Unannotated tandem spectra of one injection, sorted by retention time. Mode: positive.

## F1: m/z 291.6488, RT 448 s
240.099:999 104.107:249 204.115:245 249.187:215 201.175:207 283.143:194 161.093:181 166.063:169 190.960:164 240.868:160 251.996:152 202.032:139 131.085:135 154.945:135 247.091:131 157.986:126 233.155:126 238.953:126 193.023:122 277.131:122 130.028:118 208.009:118 250.183:118 83.084:114 190.925:114 119.016:110 181.086:110 195.068:105 106.027:101 221.036:89 136.927:63 184.075:51

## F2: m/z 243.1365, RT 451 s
243.139:999 183.935:109 200.998:109 223.098:101 185.897:87 239.087:81 101.068:77 149.095:73 169.958:71 178.961:71 113.966:69 219.089:69 223.132:67 97.101:63 102.949:63 139.009:59 163.980:59 226.217:59 152.888:55 191.021:55 239.049:53 142.960:51 177.956:47 128.951:39 140.926:36 124.034:30

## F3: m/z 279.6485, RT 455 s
184.075:999 240.102:655 104.107:567 198.967:407 118.923:362 162.949:276 154.943:255 216.983:249 136.930:230 180.957:197 252.137:194 124.999:156 131.001:154 81.072:152 112.990:145 167.045:145 210.968:133 228.984:129 147.121:126 149.015:122 176.061:108 143.841:88 166.064:88 164.021:86 169.051:84 158.040:82 263.249:82 138.972:81 166.944:77 250.109:77 190.962:75 222.025:75

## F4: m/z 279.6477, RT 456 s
184.075:999 136.933:421 271.149:312 112.995:291 135.009:240 135.923:223 81.071:219 158.037:219 160.990:194 240.101:190 275.066:185 239.237:173 169.122:160 214.863:160 275.898:160 85.103:156 124.997:156 207.030:156 104.078:152 138.135:148 170.911:148 178.917:143 149.022:139 194.989:139 225.118:135 232.885:126 216.977:122 219.135:122 97.066:118 133.115:118 167.024:118 210.979:118

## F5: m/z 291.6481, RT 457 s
264.133:999 187.007:746 189.974:706 136.931:679 157.021:599 184.074:586 155.976:573 131.003:546 163.013:533 178.979:533 205.059:519 104.107:506 216.980:480 267.963:480 240.102:466 143.083:453 144.975:453 275.199:440 183.987:413 112.988:400 268.914:400 285.140:400 183.920:386 125.004:373 180.958:373 250.914:373 274.952:373 83.086:346 80.920:320 118.920:320 221.981:320 282.224:293 217.082:280

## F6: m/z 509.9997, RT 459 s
184.076:999 508.340:644 104.107:185 125.006:159 218.113:129 238.127:127 334.908:127 467.234:105 185.078:99 478.304:99 223.011:95 232.886:92 339.229:90 293.166:88 438.205:88 155.075:86 240.114:84 507.504:82 346.914:80 456.267:80 361.825:77 140.070:75 108.089:73 232.925:73 267.124:73 105.110:71 277.215:71 419.174:71 421.081:71 484.722:71 166.070:69 258.105:69 328.934:69 337.982:69 268.873:67 323.945:64

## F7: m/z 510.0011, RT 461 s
184.075:999 508.336:799 185.080:190 93.072:174 105.110:167 478.495:157 325.277:151 347.795:141 113.059:134 121.102:131 422.353:131 104.109:128 151.015:128 86.097:124 247.934:124 352.829:124 459.253:124 447.764:121 489.091:121 407.176:115 508.265:115 249.905:111 198.967:108 339.075:108 322.917:105 343.070:105 364.026:105 443.197:105 496.359:105 326.762:102 258.114:98 331.235:98 492.359:95 237.993:92 256.848:92 478.330:85

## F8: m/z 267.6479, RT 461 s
184.074:999 240.103:960 86.095:267 136.934:242 118.921:224 164.992:153 194.138:135 120.063:132 249.118:128 143.087:117 154.943:117 251.201:107 164.942:89 254.993:85 253.133:82 162.943:78 185.070:71 208.970:68 135.924:64 208.800:50 209.797:43 160.963:39

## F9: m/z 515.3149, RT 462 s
515.318:999 146.983:785 313.274:782 459.259:552 184.069:259 85.101:236 86.098:214 467.211:203 240.098:194 473.380:163 375.087:141 468.372:141 128.040:135 322.063:135 314.274:132 418.949:124 83.083:121 270.937:121 365.024:121 165.093:118 447.999:118 183.928:110 216.978:110 335.259:110 280.148:107 314.802:107 453.286:107 316.112:104 467.734:104 116.077:101 195.093:98 346.733:98 428.961:98 275.257:96 180.959:93 261.227:93

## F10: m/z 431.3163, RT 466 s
431.321:999 413.302:426 177.128:310 395.291:278 367.290:273 414.308:268 262.921:259 159.118:245 396.305:222 411.144:222 83.059:217 328.084:217 164.160:213 371.162:208 327.173:204 296.221:199 395.385:199 121.067:194 400.455:194 280.126:190 354.223:190 109.067:185 172.958:185 174.962:185 429.202:185 174.899:180 349.227:180 147.117:176 408.904:176 302.929:166 381.085:166 233.219:162 359.186:162 269.986:157 273.040:148 410.777:148

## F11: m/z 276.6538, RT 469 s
184.073:999 274.010:442 112.995:410 165.051:360 168.977:344 226.931:336 131.002:328 178.943:319 244.895:311 99.989:303 83.085:295 124.997:295 241.093:262 111.015:246 228.944:221 104.106:205 237.988:172

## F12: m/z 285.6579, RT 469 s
184.076:999 167.047:769 104.105:742 124.999:637 228.976:566 136.930:504 169.092:433 267.811:433 131.003:424 252.990:407 271.231:389 86.103:380 116.995:327 166.933:327 276.819:318 174.952:310 130.051:300 109.102:292 207.874:292 263.845:292 206.205:283 226.940:274 184.103:265 140.116:248 216.904:221 250.183:221 149.011:212 162.951:203 237.998:168 267.150:133

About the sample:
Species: Homo sapiens
Acquired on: maXis 4G
Preparation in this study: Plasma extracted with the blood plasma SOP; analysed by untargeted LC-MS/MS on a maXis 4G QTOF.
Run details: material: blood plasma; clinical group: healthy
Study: Nobel twin study blood plasma
Repository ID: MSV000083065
